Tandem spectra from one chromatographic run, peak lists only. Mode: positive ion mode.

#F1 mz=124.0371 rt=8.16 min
# Mass,Abund
124.0355,100
111.8841,30

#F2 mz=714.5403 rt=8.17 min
# Mass,Abund
714.5471,100
710.5630,73
681.4941,63
669.6979,57
667.4825,59
657.0566,61
618.4703,64
597.2783,57
589.3228,59
561.0954,60
551.3904,70
543.0665,70
541.1688,71
365.1315,79
348.8132,61
333.2525,66
332.3459,84
330.0920,56
324.3171,77
322.7366,80
313.2015,80
273.2542,74
213.1208,69
177.1085,69
141.1676,59
138.0577,73
133.0861,94
99.1163,71

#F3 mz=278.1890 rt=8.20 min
# Mass,Abund
278.1919,100
242.8412,23
234.1387,36
233.1508,34
218.1064,63
205.0838,49
204.0821,46
201.1628,13
187.1328,30
184.8880,52
178.0781,52
149.0246,98
133.0953,47
132.9898,53

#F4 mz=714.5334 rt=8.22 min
# Mass,Abund
714.5281,100
712.4926,25
712.4183,24
711.9780,23
699.0207,24
620.4786,23
617.4690,23
586.2859,21
580.6822,20
484.2279,29
483.6944,20
460.3310,28
422.7738,20
412.3949,23
411.2896,34
357.2579,21
350.3442,23
317.2105,27
290.1852,28
269.1292,21
257.2458,29
185.8920,27
184.8878,20
173.1178,29
159.1087,28
133.0837,21
129.9650,19
80.0569,33

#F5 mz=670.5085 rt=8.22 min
# Mass,Abund
670.5107,100
668.5814,19
668.4683,31
667.9956,18
667.5590,16
667.5127,18
653.5295,23
625.4800,16
546.6157,24
510.4078,19
465.3175,19
459.3036,16
455.3076,19
443.2444,23
397.2091,18
379.2127,26
358.9582,23
331.1761,16
322.3115,20
311.1956,23
296.1006,14
237.1592,16
177.1163,17
145.1250,16
133.9750,17
133.0804,23
113.1450,19
90.9764,22

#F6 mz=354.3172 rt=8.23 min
# Mass,Abund
354.3186,86
352.2183,51
350.3145,30
349.3069,32
338.3533,47
335.8301,23
334.3236,29
332.3066,47
331.3328,43
331.2942,85
295.2733,16
249.1766,47
218.9142,37
216.9246,45
213.1438,34
184.8905,33
179.1033,34
161.1085,16
148.0903,38
145.1058,100
141.1249,54
135.0863,34
125.1249,8
117.0757,35
111.0572,53

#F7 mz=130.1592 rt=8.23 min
# Mass,Abund
130.1598,16
121.2484,22
117.8556,10
117.5256,69
111.0198,51
108.5191,68
99.5162,100

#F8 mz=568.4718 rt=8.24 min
# Mass,Abund
568.4697,100
566.9017,41
552.4609,28
551.4540,28
551.4039,28
544.7025,33
539.6156,28
516.6198,32
510.8300,40
509.3708,33
507.6584,29
497.0366,53
466.4030,45
456.8062,30
371.3222,32
327.2050,41
313.3032,35
310.8976,34
297.1551,35
285.8333,54
256.8411,28
242.8472,35
237.1102,44
230.0075,39
208.9104,48
190.9069,46
166.0868,50
127.1454,42

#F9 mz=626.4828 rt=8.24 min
# Mass,Abund
626.4827,100
624.8238,40
624.5196,28
623.8575,33
612.4875,33
610.5163,28
557.0901,34
510.7312,36
497.8303,25
475.7787,27
459.4186,40
457.3799,26
430.9592,26
424.9961,32
402.1809,35
385.2444,25
330.8289,29
296.3229,35
275.9320,34
242.9185,27
226.9486,56
213.0045,24
141.1627,26
140.0666,29
137.0713,26
133.0886,34
117.0929,30
85.1128,23

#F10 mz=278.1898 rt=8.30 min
# Mass,Abund
258.8874,28
243.1603,37
242.8380,38
220.8628,60
217.1561,23
191.0801,44
149.0213,100
141.9811,22
117.0735,41
80.9470,48

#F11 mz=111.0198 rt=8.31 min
# Mass,Abund
109.0199,92
105.9860,16
100.9554,24
100.0105,89
98.1233,21
88.0315,82
88.0016,100

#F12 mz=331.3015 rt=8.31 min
# Mass,Abund
331.3017,100
315.2947,42
314.2871,41
313.2993,78
306.2117,17
287.8569,24
272.1577,20
261.2213,34
230.1856,17
202.0264,36
162.9126,37
161.1288,45
151.1078,37
151.0589,21
149.0603,83
143.0800,20
138.9069,42
136.0771,42
126.1343,33
107.0735,37
107.0529,37
105.0365,40
97.1040,45
79.0199,27

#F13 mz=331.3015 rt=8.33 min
# Mass,Abund
331.3041,100
318.9267,23
314.8148,7
313.2945,24
251.1860,15
219.0497,22
203.0732,19
200.9513,17
180.9225,18
150.0540,8
149.0573,42
147.0834,21
132.0881,19
129.0715,14
125.0939,24
124.0843,19
97.1001,19
89.1147,13

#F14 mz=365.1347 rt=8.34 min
# Mass,Abund
363.2839,50
363.1892,78
347.2815,67
299.3491,79
252.8744,53
231.0913,76
195.1160,52
161.0758,22
149.0238,100
145.0988,90
80.9470,100

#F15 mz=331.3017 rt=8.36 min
# Mass,Abund
331.3011,100
319.2993,22
314.2892,22
313.2929,25
295.0889,21
292.8258,3
281.1941,20
275.2390,14
265.9330,13
249.1746,35
201.0836,29
185.0202,33
184.8905,22
151.1468,22
149.1057,26
149.0597,22
145.1058,33
127.0983,25
117.0778,27
115.0518,25
107.0528,31
105.0303,30

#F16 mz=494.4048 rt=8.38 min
# Mass,Abund
494.3990,86
492.8709,22
485.3311,19
484.3647,22
468.8493,19
453.2572,20
451.3885,18
449.3825,100
433.3729,18
400.8746,18
378.8284,20
302.2105,23
301.7166,23
300.8539,18
272.1839,20
243.1790,20
218.9320,19
215.1366,21
214.1580,47
183.0006,20
177.1118,21
161.0858,28
158.9659,22
135.0980,19
134.0924,20
115.1097,20
111.1201,29
89.0613,41

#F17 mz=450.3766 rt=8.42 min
# Mass,Abund
450.3729,100
448.2517,29
435.3575,35
433.7413,30
433.3469,61
433.2488,27
431.7770,32
414.3392,41
406.3594,63
405.3974,28
405.3562,42
403.2104,32
382.8683,28
376.3884,46
340.8031,34
324.8076,27
299.2954,38
267.1469,36
267.0852,34
236.1654,36
233.9953,29
223.1087,28
212.2452,28
195.1212,54
184.8906,27
177.1111,36
133.0877,37
89.0584,28

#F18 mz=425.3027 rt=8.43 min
# Mass,Abund
423.3086,100
409.2644,48
408.3641,71
395.2348,59
386.1544,51
377.2335,42
363.7955,43
359.1995,75
341.2619,59
325.2484,40
287.1641,99
258.2098,68
252.8585,44
245.8616,71
242.8876,63
237.1195,51
204.0375,67
187.0322,51
185.8948,43
184.8924,47
179.1779,68
156.9771,34
153.0051,53
147.0087,66
107.9701,47
98.0662,75
90.9784,81

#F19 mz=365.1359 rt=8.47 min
# Mass,Abund
365.1337,100
349.2926,40
349.2220,40
349.1625,31
341.2623,43
327.8279,42
267.2609,28
251.9681,33
184.8800,17
159.1491,14
90.9785,36

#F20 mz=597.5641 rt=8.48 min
# Mass,Abund
597.5637,92
595.4400,45
592.3336,39
581.4354,34
578.5390,30
567.1914,31
560.0509,28
552.3295,28
474.1981,40
449.1827,34
420.7128,28
377.3188,26
362.2165,31
333.2491,37
329.2602,58
314.7692,27
312.7656,44
290.9549,44
283.2584,27
276.2397,33
263.2560,25
251.1799,47
217.1036,38
210.9124,34
184.8881,100
177.1165,34
155.1396,37
116.0564,56

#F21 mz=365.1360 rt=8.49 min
# Mass,Abund
365.1403,100
348.3088,24
336.8479,38
285.2929,27
277.7119,6
202.9035,29
184.8892,44
172.1230,32
162.9179,51
143.8755,4
124.9362,25

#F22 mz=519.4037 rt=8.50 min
# Mass,Abund
517.2988,32
510.9478,41
505.3330,34
500.1359,42
482.3758,33
435.3372,32
407.3087,35
332.2158,43
314.2722,35
313.2229,39
311.2887,45
300.2581,38
270.2224,34
263.8401,45
252.1907,36
250.1539,36
243.1730,43
232.1923,39
231.1943,30
221.1380,36
214.1620,62
185.8842,30
173.1550,43
165.1277,45
163.1184,36
116.1142,46
115.1131,100
81.0330,30

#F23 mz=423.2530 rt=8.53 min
# Mass,Abund
400.2384,33
397.2295,25
395.2286,100
385.2256,27
384.2274,29
382.2271,25
377.2324,75
370.8557,25
360.2216,33
355.2623,37
352.8310,27
336.8478,24
331.8426,40
282.0753,25
278.1328,31
244.0790,32
226.9489,31
217.0333,31
209.0831,34
199.0314,47
191.1776,39
191.0199,39
187.0160,25
180.9921,35
171.0371,83
169.9858,34
140.0644,27
113.1304,23

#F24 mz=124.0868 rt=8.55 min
# Mass,Abund
124.0879,100
79.1578,21

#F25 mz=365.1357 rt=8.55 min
# Mass,Abund
365.1389,100
350.3486,24
348.3162,28
347.3078,33
334.8624,23
324.0096,19
298.8612,8
275.2758,7
265.9594,3
247.8796,21
226.9477,47
226.0336,23
186.0414,23
164.9260,18
151.0957,25
149.0259,29
111.1181,22
109.1031,22
90.9747,62

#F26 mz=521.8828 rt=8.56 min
# Mass,Abund
521.8906,17
519.3535,18
513.3672,33
511.3972,19
510.8983,24
433.6756,17
429.2721,19
381.3294,27
365.3028,22
330.2359,38
272.7006,17
272.1973,36
269.7208,53
250.2091,22
243.1746,26
233.1798,23
231.1925,62
215.1485,17
214.1547,56
190.9045,18
185.1334,17
174.1528,23
173.1526,74
117.0906,38
115.1118,100
101.0950,18
99.0811,18
89.0585,17

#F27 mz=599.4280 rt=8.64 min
# Mass,Abund
599.4208,100
597.4726,42
597.3608,37
582.4564,28
581.4541,27
508.6940,29
467.3655,38
465.1463,30
461.7997,28
450.8270,27
399.3897,34
398.3957,29
396.8054,27
338.8572,31
333.2380,30
330.1353,29
325.2915,43
311.2940,30
296.8608,32
283.7937,44
279.1512,31
268.2105,34
244.8434,35
203.0534,34
184.8906,30
157.1241,26
103.0817,47
97.9285,56

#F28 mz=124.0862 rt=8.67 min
# Mass,Abund
124.0864,100
124.0377,34

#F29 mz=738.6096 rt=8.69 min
# Mass,Abund
738.6089,67
734.9749,33
721.5667,40
681.5457,43
621.4101,43
607.4114,34
577.4535,34
551.3669,35
505.4038,35
504.6533,35
481.2668,39
472.0313,40
468.3243,46
433.3381,40
418.7778,35
415.2461,33
366.1386,38
349.2327,32
329.3122,35
302.8235,53
290.1075,37
289.2381,59
217.1737,37
169.0073,47
162.9075,32
146.1259,43
145.1199,100
108.9846,35

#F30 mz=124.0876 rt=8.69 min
# Mass,Abund
124.0863,100
107.0549,24

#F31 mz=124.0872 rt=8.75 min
# Mass,Abund
124.0888,100
116.0863,14
111.0133,15

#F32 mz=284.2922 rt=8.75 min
# Mass,Abund
284.2886,100
265.1428,22
261.8873,18
251.1577,22
251.1230,17
247.8888,25
240.0089,29
233.9011,23
233.1144,16
226.9548,19
216.9220,19
216.8838,5
191.1269,19
170.1075,22
165.1225,18
142.9350,3
99.0926,41

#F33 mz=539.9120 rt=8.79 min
# Mass,Abund
475.2327,26
472.2342,31
414.7520,34
397.2370,35
391.1942,28
347.2703,37
342.7802,34
341.8717,38
330.8435,25
309.2315,31
288.2820,32
272.1904,30
249.2206,27
243.1789,32
233.1689,35
232.1832,36
223.1138,25
213.9747,42
204.9784,36
200.8639,24
184.8851,29
175.1324,28
174.1551,28
173.1529,60
133.0883,29
120.9860,30
115.1103,100
101.0993,39

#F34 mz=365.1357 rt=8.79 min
# Mass,Abund
365.1359,100
363.2837,18
321.8514,16
320.8689,31
307.7720,32
305.1203,17
298.8573,14
267.7190,3
252.8774,16
244.1160,22
226.9427,31
216.9686,40
184.8878,21
158.9599,27
151.1037,43

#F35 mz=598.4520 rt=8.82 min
# Mass,Abund
598.4509,100
596.5206,34
596.4866,37
596.1031,45
591.9896,34
587.4181,30
581.5117,34
577.3486,36
553.6052,30
512.8273,35
506.7366,50
462.8726,36
460.8518,32
460.7451,40
440.8916,39
385.1785,41
357.1980,33
354.0528,41
303.2482,41
295.0789,41
293.2038,35
268.3017,31
264.8515,32
242.8474,41
202.8665,41
175.0141,37
145.0509,37
131.0711,47

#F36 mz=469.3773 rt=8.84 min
# Mass,Abund
469.3741,100
467.4216,36
466.3708,39
455.2573,25
451.8239,28
450.7217,29
449.4270,34
431.4964,22
424.1038,30
421.3898,32
401.8227,22
352.8047,61
351.2308,22
337.8554,38
324.9368,46
301.9032,41
291.7760,16
284.8081,44
228.8996,44
213.0077,21
190.9072,47
184.8853,92
181.7953,47
177.1138,51
173.1206,46
162.9178,51
140.9008,31
133.0839,33

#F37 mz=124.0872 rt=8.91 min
# Mass,Abund
124.0869,100
124.0357,34
123.9604,61
123.0918,37

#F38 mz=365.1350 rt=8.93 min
# Mass,Abund
365.1353,100
350.9032,15
349.0289,19
320.2597,11
296.8815,20
252.8697,22
226.8592,23
184.8900,17
158.9642,33
133.1000,34
95.0853,33
90.9747,21
88.9966,7
80.9525,34

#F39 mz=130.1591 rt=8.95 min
# Mass,Abund
130.1588,100
120.0303,47

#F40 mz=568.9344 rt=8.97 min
# Mass,Abund
483.4810,28
481.4026,28
407.2984,25
365.2875,31
349.2666,40
348.2902,28
330.2367,26
328.2658,37
298.7467,57
290.2365,32
280.2538,37
272.1940,25
269.7169,34
250.2010,32
249.2038,40
233.1778,38
231.2547,29
231.1959,94
226.9507,35
175.1345,48
174.1580,28
173.1531,100
118.0961,25
117.0903,62
116.1142,41
115.1119,74
93.1011,25
81.0319,28

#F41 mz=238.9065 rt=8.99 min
# Mass,Abund
237.1412,19
196.1087,23
165.0920,9
90.9783,100

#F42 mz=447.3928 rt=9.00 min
# Mass,Abund
413.3972,64
411.3586,35
405.2490,28
403.2426,48
382.3125,31
362.8674,56
351.8271,19
288.9576,60
269.8605,48
223.1377,11
223.1121,45
217.1035,43
206.8928,29
200.8556,49
187.0241,42
184.8853,29
183.2079,27
179.7959,16
158.9649,41
149.0185,39
132.0882,59
107.9671,34
99.0827,51
82.9897,100

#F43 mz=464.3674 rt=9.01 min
# Mass,Abund
462.4109,82
461.3643,93
448.4498,100
447.4000,61
429.7762,46
429.0759,73
417.1728,100
416.7100,79
412.8275,66
370.3198,66
368.8064,52
350.8285,90
332.8137,57
316.8180,54
302.0483,91
284.8195,73
265.1850,45
252.8745,45
227.9562,69
226.9452,87
193.0473,73
183.2079,87
173.0761,93
164.9795,60
162.9051,72
158.9635,85
90.9764,87
85.1019,69

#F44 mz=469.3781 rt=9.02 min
# Mass,Abund
469.3763,100
467.3728,55
456.3656,45
449.3728,29
433.3058,33
428.7595,31
424.7186,37
404.8414,28
362.1903,28
353.1152,28
352.9807,30
350.8253,47
332.8105,30
308.8582,30
302.8369,37
285.2394,36
284.8132,53
283.1784,32
283.0847,38
246.0242,42
242.8416,28
207.1819,34
206.8873,29
164.9823,29
116.0497,31
114.0925,42
107.9641,30
80.9507,41

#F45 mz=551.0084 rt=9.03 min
# Mass,Abund
549.3441,63
537.4810,61
529.0025,100
525.7339,48
483.2191,49
416.7999,49
411.7624,40
409.3658,61
395.8761,44
375.8301,46
370.7948,55
352.7940,75
340.9175,52
316.2207,81
272.2008,65
234.9303,45
209.0805,49
184.9558,71
172.1414,71
171.1387,100
169.0309,61
158.9688,95
147.1078,67
143.1064,38
115.9644,48
101.0735,88
89.0604,71
80.9453,69

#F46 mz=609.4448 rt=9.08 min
# Mass,Abund
607.4656,46
606.9744,57
606.4615,39
598.4633,65
463.3646,40
424.3862,44
356.7774,44
336.8878,46
335.2660,49
302.2210,88
301.2149,54
289.2415,78
270.2103,40
269.7150,43
268.8392,44
243.1824,46
233.1711,77
231.1964,71
214.1562,82
175.1562,41
175.1313,90
173.1546,100
134.9941,48
117.0892,64
115.1113,65
100.0904,42
97.0648,43
81.0293,39

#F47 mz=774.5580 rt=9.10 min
# Mass,Abund
774.5626,87
772.5715,100
768.3007,76
635.4538,74
618.7180,61
608.3940,88
605.4882,62
597.4148,95
495.2530,76
432.8356,74
421.7900,67
416.6980,84
410.7663,74
389.2705,80
355.7646,59
346.7967,65
311.2978,72
310.2815,87
302.9820,71
257.2622,63
234.8935,63
227.1617,82
226.9550,63
221.0759,76
186.1227,82
133.0827,71
104.8757,74
90.9823,78

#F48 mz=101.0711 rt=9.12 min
# Mass,Abund
101.0734,100
100.5086,51

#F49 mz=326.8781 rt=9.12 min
# Mass,Abund
325.1555,25
323.9093,22
317.0305,32
308.2019,24
280.8480,20
279.8960,27
261.9002,39
254.9018,19
243.9455,34
232.9416,10
213.1413,26
194.8941,10
185.8787,18
175.9544,21
158.9644,100
158.9135,24
90.9783,62

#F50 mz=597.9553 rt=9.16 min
# Mass,Abund
503.3422,22
460.9294,21
427.2255,23
420.7989,25
387.2693,22
330.2298,29
319.7656,25
307.2881,27
306.2401,24
301.7068,27
291.2233,24
279.2281,27
270.2184,36
261.2076,24
233.1705,23
232.1935,26
207.2134,21
204.1486,25
175.1322,35
174.1529,39
173.1542,91
157.1205,24
117.0884,49
115.1102,100
115.0138,23
101.0915,23
81.0330,22
76.0758,24

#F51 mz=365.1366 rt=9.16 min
# Mass,Abund
365.1366,100
363.2580,16
330.2190,19
320.8614,12
319.2752,31
296.8612,20
296.0979,15
284.2968,11
270.8807,41
252.8717,15
250.8778,16
228.1246,20
227.9655,19
226.9559,15
225.0932,31
218.9266,18
206.8959,23
184.8855,37
164.0058,16
158.9612,23
90.9763,31
80.9561,30

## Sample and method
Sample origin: Homo sapiens
Instrument: maXis
Time: week 9
Material: skin swab, Armpit
Treatment: personal products resumed
Method: C18 positive ESI, maXis Q-TOF
Clinical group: healthy
Project: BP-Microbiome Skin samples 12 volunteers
